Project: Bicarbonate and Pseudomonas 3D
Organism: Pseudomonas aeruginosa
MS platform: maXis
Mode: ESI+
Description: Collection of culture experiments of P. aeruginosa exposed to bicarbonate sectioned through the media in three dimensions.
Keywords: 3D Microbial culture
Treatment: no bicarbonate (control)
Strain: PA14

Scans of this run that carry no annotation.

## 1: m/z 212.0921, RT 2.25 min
strong: m/z 168.067 167.059
medium: m/z 198.085 197.068 196.055 183.087 181.073 169.068 147.940 142.047 139.052 118.924 118.868 91.050

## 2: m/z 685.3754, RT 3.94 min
strong: m/z 458.244 457.225 328.187 243.129 229.155 229.117 215.134 215.098 201.122 116.074
medium: m/z 356.222 344.132 342.190 310.177

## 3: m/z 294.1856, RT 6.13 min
strong: m/z 185.080 184.074 168.081 159.067
medium: m/z 294.184 252.151 200.110 172.074 170.049 160.068 159.095 129.069 122.064 91.045

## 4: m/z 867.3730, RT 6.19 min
strong: m/z 454.173 453.166
medium: m/z 455.162
weak: m/z 597.197 456.757 456.183 453.664 453.253 453.057 439.207 438.203 437.203 415.205 300.852

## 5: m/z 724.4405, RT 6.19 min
strong: m/z 438.198 437.190
medium: m/z 642.074 489.160 453.170 439.210 437.274 427.992 409.103 313.335 310.174 308.166 288.895 114.124

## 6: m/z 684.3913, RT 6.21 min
strong: m/z 270.185
medium: m/z 272.201 271.187
weak: m/z 273.204

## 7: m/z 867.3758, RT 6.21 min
strong: m/z 453.167
medium: m/z 455.174 454.172 437.192
weak: m/z 551.190 494.124 486.921 464.770 451.732 419.082 413.303 396.655 330.880 232.916

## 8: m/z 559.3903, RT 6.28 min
strong: m/z 288.196 273.202 272.200
medium: m/z 378.112 289.199 289.075 271.186 270.236 270.182 265.179 234.207 213.980 191.018 179.813

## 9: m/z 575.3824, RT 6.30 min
strong: m/z 289.199 288.196
medium: m/z 379.109 357.229 296.160 288.267 272.153 271.017 251.123 228.173 173.100 164.911 160.004 98.982

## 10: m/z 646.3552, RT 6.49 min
strong: m/z 313.273 247.060 162.073
medium: m/z 467.280 393.234 321.196 316.882 314.276 311.129 184.062 155.015 119.048 115.069 98.986

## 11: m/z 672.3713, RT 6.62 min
strong: m/z 493.286 475.275 339.289 162.073
medium: m/z 475.307 341.298 340.286 261.186 247.061 173.134 173.021 155.006 144.057 57.916

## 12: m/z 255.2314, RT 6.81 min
strong: m/z 186.052 175.061
medium: m/z 239.105 200.070 198.051 172.071 170.059 162.101 147.065 136.930 130.060 129.068 92.051 91.052

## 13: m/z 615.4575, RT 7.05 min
strong: m/z 322.280 320.231 319.225 317.213 316.230 300.233 153.124 111.039
medium: m/z 347.192 322.255 321.201 267.732 171.147 171.116

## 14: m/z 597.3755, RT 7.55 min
strong: m/z 319.225
medium: m/z 595.386 515.164 379.284 375.203 341.208 321.243 320.226 318.209 305.212 301.142 275.203 188.024 77.004

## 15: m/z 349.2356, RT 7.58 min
strong: m/z 172.074 159.066
medium: m/z 347.316 319.144 246.184 228.137 206.146 205.101 200.105 198.089 173.086 170.090 160.077 140.116

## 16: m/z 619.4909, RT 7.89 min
strong: m/z 322.239 321.238
medium: m/z 379.173 355.289 351.258 350.269 349.276 341.271 323.246 322.199 321.201 319.226 297.238 185.159

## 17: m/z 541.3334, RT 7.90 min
strong: m/z 541.332 396.273 395.278 357.190
medium: m/z 527.161 397.300 395.112 371.207 349.139 278.218 212.095 211.127 187.052 169.047

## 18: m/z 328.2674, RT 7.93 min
strong: m/z 326.243 282.276 214.124 186.084 185.082 184.073 173.077 172.076 160.069 159.067 111.085 109.103 107.081 83.080

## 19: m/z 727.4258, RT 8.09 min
strong: m/z 727.427 315.104
medium: m/z 532.313 532.274 531.267 435.306 401.260 389.271 385.221 349.222 333.114 328.163 256.960 199.163

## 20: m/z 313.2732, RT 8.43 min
strong: m/z 188.071 186.053 175.062
medium: m/z 215.104 213.103 201.075 200.067 199.059 177.070 176.065 174.057 170.101 146.058 95.084

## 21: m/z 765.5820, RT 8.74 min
strong: m/z 410.298 409.292 184.071
medium: m/z 682.569 450.300 411.292 411.283 407.223 402.252 379.274 327.237 267.153 255.972 239.167

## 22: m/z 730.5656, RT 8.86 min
strong: m/z 184.072 133.084
medium: m/z 713.544 442.755 419.312 403.304 395.996 347.252 333.244 221.142 177.108 136.072 99.110 90.065

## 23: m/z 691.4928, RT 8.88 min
strong: m/z 691.502
medium: m/z 578.622 439.258 429.279 408.303 390.173 360.197 351.069 328.155 251.164 177.130 164.929 160.077 81.071

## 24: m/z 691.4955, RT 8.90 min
strong: m/z 691.497
medium: m/z 435.376 384.263 376.294 349.184 339.183 304.255 285.131 281.260 249.068 231.126 184.070 172.111 114.131

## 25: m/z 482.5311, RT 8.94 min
strong: m/z 482.529
medium: m/z 480.563 439.304 380.112 282.271 254.292 248.212 230.256 223.151 165.126 163.114 155.976 83.080 81.065

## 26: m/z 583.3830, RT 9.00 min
strong: m/z 583.383 437.320 385.221 239.158
medium: m/z 439.333 438.317 425.712 409.308 368.266 307.205 288.193 274.949 274.180 79.096

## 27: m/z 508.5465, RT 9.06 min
strong: m/z 508.544
medium: m/z 493.550 465.315 284.290 255.318 254.285 202.106 185.008 184.076 126.103 122.876 89.056 88.077 56.916

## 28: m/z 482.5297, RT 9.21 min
strong: m/z 482.530
medium: m/z 422.059 352.005 303.271 295.027 286.304 254.284 247.252 223.143 172.118 153.135 115.108 111.112 101.074

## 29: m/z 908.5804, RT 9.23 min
strong: m/z 577.520 576.506 575.503 162.073
medium: m/z 629.389 561.844 539.349 389.204 355.186 347.218 261.212 224.014 186.153 100.916

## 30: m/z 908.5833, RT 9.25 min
strong: m/z 908.589 576.504 575.499 162.074
medium: m/z 869.095 630.601 577.506 439.979 363.161 341.177 339.285 311.256 283.020 149.122
